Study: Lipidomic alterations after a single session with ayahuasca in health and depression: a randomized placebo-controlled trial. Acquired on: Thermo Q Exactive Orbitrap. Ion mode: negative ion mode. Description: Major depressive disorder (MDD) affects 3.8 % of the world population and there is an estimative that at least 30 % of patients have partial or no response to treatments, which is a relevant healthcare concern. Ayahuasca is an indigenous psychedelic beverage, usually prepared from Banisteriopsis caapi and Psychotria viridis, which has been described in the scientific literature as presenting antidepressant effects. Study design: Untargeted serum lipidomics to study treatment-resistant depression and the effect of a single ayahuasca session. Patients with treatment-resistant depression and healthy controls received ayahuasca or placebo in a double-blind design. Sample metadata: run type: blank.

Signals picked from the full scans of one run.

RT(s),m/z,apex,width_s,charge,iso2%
400,239.0956,1.2e5,28,-,-
400,160.9738,1.2e5,24,-,-
400,187.1340,1.1e5,55,-,-
400,117.0194,1.0e5,13,-,-
400,410.1631,9.3e4,12,-,-
400,131.0615,8.5e4,6,-,-
400,817.5794,8.3e4,39,-,-
400,531.2832,7.9e4,7,-,-
401,257.1031,9.8e4,58,-,-
401,361.1869,7.9e4,9,-,-
401,169.9360,1.1e5,12,-,-
401,227.1291,1.0e5,42,-,-
401,171.0200,9.6e4,36,-,-
401,230.9346,8.0e4,4,-,-
402,465.3351,1.0e5,8,-,-
402,412.8738,9.4e4,24,-,-
402,188.9719,8.1e4,6,-,-
402,327.1449,7.9e4,6,-,-
403,216.9922,3.5e5,62,-,-
403,146.9599,2.0e5,14,-,-
403,248.0801,1.5e5,6,-,-
403,490.8731,9.8e4,17,-,-
403,117.0558,9.7e4,19,-,-
403,492.2468,9.3e4,25,-,-
403,431.2283,8.4e4,20,-,-
403,113.9263,8.2e4,17,-,-
404,217.0867,1.5e5,25,-,-
404,572.8046,7.8e4,8,-,-
404,301.1655,7.8e4,9,-,-
404,136.8631,9.3e4,12,-,-
404,508.8129,9.0e4,20,-,-
405,141.0260,9.3e4,19,-,-
405,846.6140,8.0e4,10,-,-
406,216.9170,1.5e5,18,-,-
406,145.0870,1.0e5,63,-,-
406,619.3000,9.0e4,19,-,-
406,169.0170,8.9e4,10,-,-
407,219.9991,8.0e4,11,-,-
409,217.0139,3.2e5,21,-,-
409,229.1444,1.2e5,17,-,-
